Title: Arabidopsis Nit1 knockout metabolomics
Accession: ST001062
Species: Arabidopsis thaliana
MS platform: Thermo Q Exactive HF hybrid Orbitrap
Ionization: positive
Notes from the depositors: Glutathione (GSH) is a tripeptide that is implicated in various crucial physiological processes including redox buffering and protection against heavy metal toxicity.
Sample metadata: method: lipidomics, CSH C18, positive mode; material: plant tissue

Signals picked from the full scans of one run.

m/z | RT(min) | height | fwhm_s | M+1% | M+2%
214.0804 | 5.38 | 1.7e6 | 6 | - | -
413.2668 | 5.38 | 9.5e5 | 6 | 27 | -
484.4519 | 5.38 | 6.1e5 | 3 | 47 | -
214.1090 | 5.38 | 3.3e5 | 4 | - | -
338.3421 | 5.38 | 2.9e5 | 8 | - | -
279.1457 | 5.38 | 2.9e5 | 5 | - | -
512.4834 | 5.38 | 2.7e5 | 3 | - | -
478.3900 | 5.38 | 5.9e5 | 8 | - | -
129.1024 | 5.38 | 4.2e5 | 10 | - | -
551.5041 | 5.38 | 3.4e5 | 4 | 41 | -
567.4205 | 5.39 | 1.6e6 | 3 | 48 | -
815.5659 | 5.40 | 2.2e6 | 3 | 60 | 16
740.5482 | 5.40 | 5.2e5 | 3 | 50 | -
230.1406 | 5.40 | 2.9e5 | 6 | - | -
810.6093 | 5.41 | 1.6e6 | 3 | 62 | -
653.4551 | 5.41 | 1.6e6 | 2 | 50 | -
522.5979 | 5.41 | 1.4e6 | 4 | 45 | -
659.5369 | 5.41 | 1.1e6 | 3 | - | -
745.5926 | 5.41 | 5.3e5 | 3 | 43 | -
597.4881 | 5.41 | 4.0e5 | 3 | - | -
159.3673 | 5.41 | 3.0e5 | 2 | - | -
615.4994 | 5.41 | 2.9e6 | 3 | 42 | 8
773.5319 | 5.41 | 1.9e6 | 3 | 47 | 18
788.6260 | 5.41 | 1.3e6 | 4 | 42 | -
785.5527 | 5.41 | 1.1e6 | 4 | - | -
158.1284 | 5.41 | 7.4e5 | 3 | - | -
335.2586 | 5.41 | 4.9e5 | 2 | - | -
158.1326 | 5.41 | 4.9e5 | 3 | - | -
783.0701 | 5.41 | 4.2e5 | 2 | - | -
850.5541 | 5.41 | 3.5e5 | 2 | - | -
538.5198 | 5.41 | 3.4e5 | 2 | - | -
158.3793 | 5.41 | 3.3e5 | 3 | - | -
931.5606 | 5.42 | 4.4e5 | 3 | 71 | -
214.1021 | 5.43 | 1.3e6 | 28 | - | -
214.0708 | 5.43 | 3.5e5 | 6 | - | -
784.5456 | 5.43 | 1.8e6 | 4 | - | -
131.1625 | 5.43 | 1.4e6 | 31 | - | -
772.0777 | 5.43 | 7.9e5 | 2 | - | -
190.3937 | 5.44 | 2.6e6 | 2 | - | -
190.3993 | 5.44 | 1.7e6 | 2 | - | -
190.6444 | 5.44 | 6.4e5 | 2 | - | -
304.2131 | 5.44 | 4.7e5 | 3 | - | -
760.2063 | 5.44 | 4.4e5 | 3 | 128 | -
144.8813 | 5.44 | 3.0e5 | 3 | - | -
311.2584 | 5.45 | 3.3e6 | 3 | 18 | -
593.5149 | 5.45 | 2.7e6 | 3 | - | -
775.6033 | 5.45 | 2.3e6 | 3 | - | -
577.5202 | 5.45 | 2.2e6 | 3 | 36 | -
184.0736 | 5.45 | 1.4e6 | 2 | - | -
595.5284 | 5.45 | 7.5e5 | 3 | - | -
760.9690 | 5.45 | 5.8e5 | 4 | - | -
193.1505 | 5.45 | 5.1e5 | 4 | - | -
234.1618 | 5.45 | 3.6e5 | 3 | - | -
337.2740 | 5.47 | 2.8e6 | 3 | 22 | -
594.5182 | 5.47 | 1.1e6 | 3 | - | -
193.1450 | 5.47 | 7.4e5 | 4 | - | -
193.3960 | 5.47 | 4.3e5 | 3 | - | -
800.6255 | 5.48 | 1.8e6 | 3 | 46 | -
793.5235 | 5.48 | 8.0e5 | 3 | 54 | -
350.2547 | 5.48 | 7.7e5 | 62 | - | -
411.3628 | 5.48 | 6.3e5 | 2 | - | -
755.5674 | 5.48 | 5.8e5 | 3 | - | -
508.5460 | 5.48 | 3.7e5 | 2 | - | -
263.2372 | 5.48 | 3.6e5 | 2 | - | -
756.5547 | 5.48 | 1.3e6 | 3 | 50 | -
233.1125 | 5.48 | 5.8e5 | 38 | - | -
160.0230 | 5.49 | 6.6e5 | 18 | - | -
814.6406 | 5.50 | 4.5e5 | 8 | - | -
578.5128 | 5.50 | 3.8e5 | 2 | - | -
790.6137 | 5.50 | 3.6e5 | 2 | - | -
866.5426 | 5.50 | 3.1e5 | 1 | - | -
556.5308 | 5.51 | 1.4e6 | 4 | 40 | -
214.0707 | 5.53 | 3.3e5 | 5 | - | -
594.5102 | 5.54 | 1.2e6 | 3 | 36 | -
601.5197 | 5.54 | 4.0e5 | 3 | 50 | -
367.2678 | 5.54 | 3.4e5 | 4 | - | -
861.5013 | 5.54 | 2.7e5 | 3 | 70 | -
929.5049 | 5.54 | 2.6e6 | 4 | 63 | 33
840.6572 | 5.54 | 6.8e5 | 4 | 39 | -
619.5303 | 5.54 | 5.7e5 | 3 | 45 | -
906.5165 | 5.54 | 5.4e5 | 2 | - | -
226.8766 | 5.54 | 4.1e5 | 3 | 28 | -
692.5230 | 5.54 | 3.5e5 | 4 | - | -
887.5647 | 5.54 | 3.5e5 | 4 | 27 | -
901.5482 | 5.54 | 3.4e5 | 2 | 61 | -
826.6409 | 5.54 | 3.3e5 | 3 | 57 | -
551.4261 | 5.54 | 3.2e5 | 3 | - | -
764.5315 | 5.54 | 3.1e5 | 5 | 55 | -
194.1213 | 5.54 | 3.1e5 | 6 | - | -
227.1273 | 5.54 | 3.1e5 | 3 | - | -
552.4332 | 5.55 | 2.5e6 | 5 | 55 | 17
658.5413 | 5.55 | 6.8e5 | 3 | 35 | -
810.6263 | 5.55 | 6.1e5 | 3 | 49 | -
569.4357 | 5.55 | 4.3e5 | 4 | 34 | -
769.4877 | 5.55 | 4.1e5 | 3 | 47 | -
723.5214 | 5.56 | 2.7e5 | 2 | - | -
606.5098 | 5.56 | 2.9e5 | 3 | - | -
876.5716 | 5.57 | 9.2e5 | 5 | - | -
867.5450 | 5.57 | 3.0e5 | 3 | - | -
170.0966 | 5.58 | 3.2e5 | 10 | - | -
142.0041 | 5.58 | 3.1e5 | 3 | - | -
214.1056 | 5.59 | 6.4e5 | 7 | - | -
806.0769 | 5.59 | 3.4e5 | 2 | - | -
1191.3913 | 5.59 | 2.9e5 | 2 | - | -
809.0850 | 5.59 | 2.5e6 | 4 | 21 | -
196.6527 | 5.59 | 2.3e6 | 4 | 13 | -
797.5918 | 5.59 | 2.0e6 | 3 | 98 | -
196.8976 | 5.59 | 1.7e6 | 4 | - | -
196.9034 | 5.59 | 1.0e6 | 4 | - | -
824.5562 | 5.59 | 6.6e5 | 4 | 55 | -
866.5428 | 5.59 | 5.6e5 | 5 | - | -
184.0736 | 5.59 | 4.7e5 | 4 | - | -
197.1484 | 5.59 | 4.3e5 | 4 | - | -
877.5751 | 5.59 | 4.2e5 | 3 | - | -
195.1577 | 5.59 | 3.4e5 | 17 | - | -
799.0961 | 5.59 | 3.1e5 | 3 | - | -
868.5430 | 5.59 | 2.8e5 | 5 | - | -
962.6787 | 5.61 | 3.0e6 | 3 | 57 | 20
816.5758 | 5.61 | 1.4e6 | 4 | 42 | 18
359.3164 | 5.61 | 2.8e5 | 3 | - | -
821.5913 | 5.62 | 3.6e5 | 3 | 113 | -
732.5551 | 5.62 | 2.9e5 | 3 | - | -
740.5201 | 5.63 | 1.8e6 | 4 | 46 | 12
902.6488 | 5.63 | 1.3e6 | 3 | 65 | -
924.6315 | 5.63 | 3.0e5 | 2 | 50 | -
762.5030 | 5.64 | 6.2e5 | 3 | 36 | -
824.6255 | 5.64 | 3.4e5 | 3 | - | -
834.5997 | 5.64 | 2.3e6 | 4 | 54 | 16
819.5399 | 5.64 | 4.2e5 | 4 | 73 | -
583.4515 | 5.64 | 4.1e5 | 7 | 42 | -
414.2701 | 5.64 | 3.6e5 | 12 | - | -
838.5585 | 5.64 | 3.3e5 | 6 | 45 | -
615.4777 | 5.64 | 3.3e5 | 4 | 53 | -
610.1851 | 5.65 | 1.3e6 | 3 | 63 | 42
998.2906 | 5.65 | 4.1e5 | 3 | 84 | 78
276.1992 | 5.65 | 3.7e5 | 29 | - | -
142.0041 | 5.65 | 3.3e5 | 12 | - | -
214.1484 | 5.66 | 2.9e5 | 4 | - | -
587.4659 | 5.66 | 2.8e5 | 3 | 40 | -
619.5304 | 5.67 | 6.5e5 | 3 | - | -
582.5103 | 5.67 | 4.1e5 | 3 | 17 | -
668.6196 | 5.67 | 3.8e5 | 3 | 63 | -
611.5560 | 5.67 | 3.7e5 | 4 | 59 | -
889.5117 | 5.67 | 3.7e5 | 3 | - | -
887.5660 | 5.67 | 3.7e5 | 3 | - | -
371.2411 | 5.67 | 2.9e5 | 4 | - | -
413.2667 | 5.67 | 1.1e6 | 13 | - | -
436.3426 | 5.67 | 5.5e5 | 14 | 35 | -
800.6566 | 5.67 | 5.5e5 | 4 | 55 | -
656.5834 | 5.67 | 4.2e5 | 5 | 39 | -
414.3735 | 5.67 | 4.2e5 | 3 | 36 | -
883.5398 | 5.67 | 3.6e5 | 3 | 68 | -
669.5594 | 5.67 | 3.5e5 | 3 | 58 | -
187.0578 | 5.68 | 6.1e5 | 33 | 9 | -
661.5391 | 5.68 | 3.0e5 | 4 | 55 | -
629.5669 | 5.68 | 2.8e5 | 3 | 63 | -
214.1460 | 5.69 | 3.5e5 | 16 | - | -
929.6171 | 5.70 | 3.3e5 | 4 | - | -
829.5813 | 5.72 | 3.3e6 | 4 | 58 | 16
824.6258 | 5.72 | 1.7e6 | 4 | 51 | 16
393.2912 | 5.72 | 3.4e5 | 16 | - | -
890.5206 | 5.73 | 1.6e6 | 4 | - | -
978.6332 | 5.73 | 5.7e5 | 4 | 87 | -
905.5795 | 5.73 | 5.6e5 | 3 | 48 | 12
815.6373 | 5.73 | 3.4e5 | 4 | 42 | -
749.6239 | 5.73 | 3.0e6 | 4 | 61 | 19
281.1654 | 5.73 | 7.4e5 | 60 | - | -
812.6929 | 5.73 | 6.4e5 | 4 | - | -
869.5589 | 5.73 | 5.2e5 | 4 | 46 | 12
279.1455 | 5.73 | 2.7e5 | 13 | - | -
789.6166 | 5.74 | 1.7e6 | 4 | 59 | 19
788.5189 | 5.76 | 1.3e6 | 5 | 48 | -
547.3461 | 5.76 | 5.9e5 | 4 | 36 | -
769.4874 | 5.76 | 5.4e5 | 7 | 46 | -
325.2210 | 5.76 | 4.6e5 | 17 | - | -
308.2077 | 5.76 | 4.1e5 | 23 | - | -
767.6319 | 5.76 | 3.3e5 | 3 | 58 | -
813.6952 | 5.76 | 3.2e5 | 4 | 22 | -
850.6393 | 5.76 | 2.1e6 | 3 | 52 | 17
828.6568 | 5.76 | 1.5e6 | 3 | 50 | 13
758.5699 | 5.76 | 7.4e5 | 3 | 45 | -
560.4720 | 5.76 | 4.0e5 | 5 | 54 | -
796.5840 | 5.76 | 3.5e5 | 3 | 54 | -
186.1353 | 5.76 | 3.5e5 | 3 | - | -
538.3991 | 5.76 | 3.5e5 | 5 | - | -
764.5316 | 5.76 | 2.8e5 | 3 | 26 | -
515.4135 | 5.78 | 1.2e6 | 5 | 31 | -
791.5659 | 5.78 | 1.0e6 | 3 | - | -
156.1134 | 5.78 | 9.4e5 | 27 | 13 | -
540.5360 | 5.78 | 6.5e5 | 4 | 40 | -
955.6342 | 5.78 | 5.6e5 | 3 | 55 | -
919.5587 | 5.78 | 5.4e5 | 4 | 67 | -
537.5368 | 5.78 | 4.9e5 | 4 | 37 | -
834.5991 | 5.78 | 4.6e5 | 3 | 50 | -
192.1386 | 5.78 | 2.9e5 | 25 | - | -
537.3956 | 5.79 | 1.1e6 | 5 | - | -
800.6176 | 5.79 | 7.6e5 | 3 | 38 | -
868.6076 | 5.79 | 6.6e5 | 6 | 63 | -
194.1215 | 5.79 | 3.2e5 | 13 | - | -
214.0803 | 5.79 | 1.4e6 | 18 | - | -
214.1018 | 5.79 | 1.0e6 | 3 | - | -
214.0710 | 5.79 | 3.4e5 | 11 | - | -
770.5709 | 5.80 | 2.1e6 | 4 | 57 | 13
993.6500 | 5.80 | 1.7e6 | 3 | 62 | 15
792.5527 | 5.80 | 8.1e5 | 3 | 38 | -
988.6931 | 5.80 | 4.2e5 | 4 | 55 | -
279.1415 | 5.80 | 2.8e5 | 13 | - | -
842.5919 | 5.82 | 9.9e5 | 6 | 53 | 20
864.5731 | 5.82 | 3.1e5 | 5 | 75 | -
317.1154 | 5.82 | 3.0e5 | 8 | - | -
380.2800 | 5.82 | 2.9e5 | 6 | - | -
451.3578 | 5.82 | 1.5e6 | 3 | 49 | 10
551.4257 | 5.82 | 7.2e5 | 5 | - | -
214.0743 | 5.82 | 5.8e5 | 23 | - | -
338.3423 | 5.82 | 2.9e5 | 11 | - | -
214.1089 | 5.83 | 3.7e5 | 5 | - | -
214.1021 | 5.84 | 1.3e6 | 24 | - | -
447.3477 | 5.84 | 2.9e5 | 22 | - | -
629.4552 | 5.85 | 2.5e6 | 3 | 39 | 13
313.2739 | 5.85 | 1.9e6 | 3 | 21 | -
335.2583 | 5.85 | 1.7e6 | 3 | 22 | -
573.4881 | 5.85 | 1.6e6 | 2 | 40 | -
662.5741 | 5.85 | 1.4e6 | 3 | 38 | 15
366.2643 | 5.85 | 1.4e6 | 27 | 25 | -
152.1285 | 5.85 | 1.3e6 | 3 | - | -
749.6243 | 5.85 | 1.0e6 | 3 | 71 | -
152.1325 | 5.85 | 8.5e5 | 3 | - | -
789.6167 | 5.85 | 8.3e5 | 4 | 43 | -
478.3899 | 5.85 | 7.8e5 | 16 | - | -
671.4396 | 5.85 | 6.7e5 | 4 | 54 | 42
337.2740 | 5.85 | 6.4e5 | 3 | - | -
153.3673 | 5.85 | 5.2e5 | 3 | - | -
152.3793 | 5.85 | 4.9e5 | 3 | - | -
678.6038 | 5.85 | 3.7e5 | 2 | - | -
153.3712 | 5.85 | 3.7e5 | 3 | - | -
152.3832 | 5.85 | 3.4e5 | 3 | - | -
698.4598 | 5.85 | 3.3e5 | 2 | 24 | -
261.2216 | 5.85 | 2.7e5 | 2 | - | -
300.1449 | 5.86 | 1.2e6 | 59 | - | -
784.6609 | 5.86 | 1.1e6 | 3 | 66 | -
617.5151 | 5.86 | 1.0e6 | 3 | 45 | -
655.4711 | 5.86 | 8.0e5 | 3 | 40 | -
661.5511 | 5.86 | 3.8e5 | 2 | - | -
599.5041 | 5.86 | 3.6e5 | 3 | - | -
158.6324 | 5.86 | 3.4e5 | 3 | - | -
697.4556 | 5.86 | 3.2e5 | 3 | - | -
659.5379 | 5.86 | 2.8e5 | 5 | - | -
214.0317 | 5.87 | 3.9e5 | 6 | - | -
607.3911 | 5.87 | 5.3e5 | 3 | - | -
1165.0100 | 5.88 | 9.6e5 | 3 | 84 | 33
849.5075 | 5.88 | 3.2e5 | 3 | - | -
901.5480 | 5.88 | 2.7e5 | 3 | - | -
778.5908 | 5.89 | 3.1e6 | 4 | 53 | 17
165.8605 | 5.89 | 1.4e6 | 3 | - | -
165.8650 | 5.89 | 9.0e5 | 3 | - | -
170.1171 | 5.89 | 5.9e5 | 4 | - | -
731.4924 | 5.89 | 5.7e5 | 3 | 53 | -
166.1113 | 5.89 | 5.5e5 | 4 | - | -
1126.0462 | 5.89 | 5.5e5 | 3 | - | -
1191.0261 | 5.89 | 4.8e5 | 2 | 58 | -
187.6364 | 5.89 | 4.0e5 | 3 | - | -
166.1158 | 5.89 | 3.8e5 | 3 | - | -
170.1217 | 5.89 | 3.6e5 | 4 | - | -
748.5940 | 5.89 | 3.4e5 | 3 | - | -
664.3921 | 5.89 | 3.3e5 | 3 | - | -
723.5101 | 5.90 | 6.6e5 | 3 | 48 | -
792.6059 | 5.90 | 4.6e5 | 3 | 67 | -
722.5004 | 5.90 | 3.2e5 | 2 | - | -
187.6416 | 5.90 | 2.7e5 | 3 | - | -
214.1056 | 5.90 | 5.6e5 | 25 | - | -
736.5439 | 5.91 | 1.7e6 | 4 | 55 | -
701.4107 | 5.91 | 7.9e5 | 4 | 46 | -
722.5320 | 5.91 | 6.2e5 | 4 | - | -
711.5228 | 5.91 | 3.5e5 | 2 | - | -
642.5061 | 5.91 | 3.2e5 | 5 | - | -
726.4637 | 5.91 | 3.0e5 | 2 | - | -
694.4965 | 5.91 | 2.9e5 | 3 | - | -
848.5052 | 5.92 | 5.2e5 | 4 | - | -
226.9517 | 5.92 | 3.7e5 | 3 | - | -
963.5883 | 5.92 | 3.2e5 | 3 | 79 | -
887.5663 | 5.93 | 1.0e6 | 4 | 49 | 18
258.0979 | 5.93 | 6.6e5 | 43 | - | -
800.6168 | 5.93 | 4.7e5 | 4 | - | -
339.2899 | 5.95 | 2.6e6 | 4 | 22 | -
194.8879 | 5.95 | 3.0e5 | 4 | - | -
837.5235 | 5.96 | 4.0e5 | 4 | 47 | -
802.6423 | 5.97 | 9.7e5 | 4 | 51 | 18
214.0708 | 5.97 | 4.4e5 | 8 | - | -
313.2741 | 5.97 | 3.1e6 | 4 | 20 | -
577.5197 | 5.97 | 2.2e6 | 4 | 42 | -
770.5711 | 5.97 | 1.8e6 | 4 | 52 | 13
595.5303 | 5.97 | 8.5e5 | 4 | - | -
795.5392 | 5.97 | 7.1e5 | 5 | 50 | -
847.5516 | 5.97 | 3.8e5 | 5 | - | -
552.4311 | 5.97 | 2.8e5 | 4 | - | -
193.6491 | 5.97 | 2.7e5 | 4 | - | -
891.5281 | 5.98 | 3.4e6 | 4 | 73 | 37
865.5276 | 5.98 | 2.2e6 | 3 | 58 | 19
908.5308 | 5.98 | 9.5e5 | 4 | - | -
996.6433 | 5.98 | 3.1e5 | 4 | 88 | 74
931.5207 | 5.99 | 2.4e6 | 4 | 69 | 36
596.5275 | 5.99 | 6.8e5 | 4 | 33 | -
131.1626 | 5.99 | 1.5e6 | 5 | - | -
762.6017 | 5.99 | 9.7e5 | 4 | 48 | 15
214.1100 | 5.99 | 2.7e5 | 4 | - | -
660.5578 | 6.00 | 7.6e5 | 4 | 42 | -
749.6242 | 6.01 | 1.8e6 | 4 | 55 | 14
665.5122 | 6.01 | 3.9e5 | 4 | 39 | -
341.3057 | 6.01 | 3.5e5 | 4 | - | -
579.5353 | 6.01 | 3.1e5 | 4 | 48 | -
812.6925 | 6.02 | 2.7e5 | 3 | 44 | -
925.5335 | 6.02 | 2.0e6 | 4 | 82 | 40
947.5152 | 6.02 | 4.4e5 | 3 | 92 | 41
323.1970 | 6.02 | 3.3e5 | 10 | - | -
768.5785 | 6.03 | 2.7e6 | 3 | 53 | 14
413.2668 | 6.03 | 1.2e6 | 5 | 30 | -
436.3425 | 6.03 | 5.5e5 | 13 | 39 | -
796.6116 | 6.03 | 3.1e5 | 2 | 51 | -
903.5649 | 6.04 | 8.5e5 | 4 | 72 | 19
769.4874 | 6.04 | 4.8e5 | 7 | - | -
325.2210 | 6.04 | 4.6e5 | 14 | - | -
130.1615 | 6.04 | 3.0e5 | 23 | - | -
188.0551 | 6.05 | 5.7e5 | 41 | - | -
945.5364 | 6.05 | 2.9e5 | 3 | 68 | -
214.0350 | 6.06 | 2.9e5 | 4 | - | -
191.0706 | 6.06 | 4.9e5 | 8 | - | -
782.6464 | 6.06 | 4.8e5 | 5 | 53 | -
923.5532 | 6.06 | 4.6e5 | 4 | 76 | -
167.0342 | 6.06 | 3.9e5 | 7 | - | -
784.6617 | 6.07 | 2.5e6 | 3 | 63 | 19
236.1679 | 6.07 | 2.0e6 | 14 | 10 | -
810.5996 | 6.07 | 1.9e6 | 4 | - | -
478.3899 | 6.07 | 8.6e5 | 10 | - | -
367.2678 | 6.07 | 3.9e5 | 11 | - | -
764.5314 | 6.07 | 3.2e5 | 6 | 48 | -
767.6337 | 6.08 | 4.5e5 | 3 | 59 | 16
194.1215 | 6.08 | 3.6e5 | 13 | - | -
197.1508 | 6.08 | 6.0e5 | 3 | - | -
197.1566 | 6.08 | 3.5e5 | 3 | - | -
214.0696 | 6.08 | 3.3e5 | 3 | - | -
197.4017 | 6.08 | 2.9e5 | 3 | - | -
654.6042 | 6.09 | 2.7e6 | 4 | 45 | 10
969.6495 | 6.09 | 2.3e6 | 3 | 64 | 16
800.6254 | 6.09 | 1.9e6 | 4 | 56 | 15
366.2644 | 6.09 | 1.5e6 | 13 | - | -
811.6037 | 6.09 | 8.4e5 | 4 | 26 | -
964.6952 | 6.09 | 8.4e5 | 3 | 49 | -
939.5492 | 6.09 | 7.8e5 | 4 | 89 | 42
209.0811 | 6.09 | 7.5e5 | 13 | - | -
852.6492 | 6.09 | 6.4e5 | 3 | 44 | -
996.7155 | 6.09 | 5.5e5 | 3 | 72 | 97
210.6643 | 6.09 | 5.3e5 | 4 | - | -
880.6290 | 6.09 | 5.3e5 | 5 | 55 | -
887.7298 | 6.09 | 4.8e5 | 4 | 61 | -
1001.6699 | 6.09 | 4.8e5 | 3 | 59 | -
758.5700 | 6.09 | 3.8e5 | 5 | - | -
922.5407 | 6.09 | 3.7e5 | 3 | - | -
563.5199 | 6.09 | 3.6e5 | 2 | - | -
921.5381 | 6.09 | 3.5e5 | 4 | - | -
583.4151 | 6.09 | 3.4e5 | 3 | - | -
210.6707 | 6.09 | 3.3e5 | 5 | - | -
932.6413 | 6.09 | 3.0e5 | 5 | - | -
210.9152 | 6.09 | 2.9e5 | 3 | - | -
886.7101 | 6.09 | 2.7e5 | 2 | - | -
279.1414 | 6.09 | 2.7e5 | 11 | - | -
341.3057 | 6.10 | 2.8e5 | 3 | - | -
814.6334 | 6.11 | 2.8e6 | 3 | 55 | -
805.5813 | 6.11 | 2.7e6 | 3 | 51 | 13
200.0740 | 6.11 | 8.1e5 | 16 | - | -
242.1209 | 6.11 | 7.4e5 | 60 | - | -
228.1052 | 6.11 | 6.0e5 | 42 | - | -
279.1774 | 6.11 | 2.8e5 | 14 | - | -
214.9552 | 6.11 | 2.7e5 | 4 | - | -
907.5338 | 6.13 | 2.3e6 | 3 | 71 | -
891.5288 | 6.13 | 5.8e5 | 3 | - | -
132.1385 | 6.13 | 3.5e5 | 17 | - | -
192.1386 | 6.13 | 3.4e5 | 16 | - | -
214.1454 | 6.13 | 3.0e5 | 4 | - | -
221.3846 | 6.13 | 2.7e5 | 3 | - | -
536.5776 | 6.14 | 2.8e5 | 2 | - | -
894.6270 | 6.16 | 1.9e6 | 4 | - | -
996.6655 | 6.16 | 8.5e5 | 5 | - | -
983.6513 | 6.16 | 6.2e5 | 5 | - | -
834.5311 | 6.16 | 5.5e5 | 6 | - | -
878.5232 | 6.16 | 3.8e5 | 6 | - | -
1089.7113 | 6.17 | 5.1e5 | 8 | 95 | -
1088.7062 | 6.17 | 4.2e5 | 5 | - | -
928.1357 | 6.18 | 3.9e5 | 5 | - | -
980.6478 | 6.19 | 3.4e6 | 5 | 97 | 46
223.6393 | 6.19 | 2.8e6 | 5 | 14 | -
994.6651 | 6.19 | 2.0e6 | 5 | 92 | -
1008.6817 | 6.19 | 9.3e5 | 4 | 85 | -
937.5301 | 6.19 | 5.9e5 | 5 | - | -
615.2463 | 6.19 | 5.6e5 | 4 | - | -
862.7465 | 6.19 | 4.1e5 | 5 | - | -
223.1367 | 6.19 | 3.7e5 | 4 | - | -
879.5233 | 6.19 | 3.2e5 | 5 | - | -
720.5536 | 6.19 | 1.6e6 | 6 | 34 | -
223.1303 | 6.19 | 5.1e5 | 4 | - | -
953.6017 | 6.19 | 4.9e5 | 5 | 74 | -
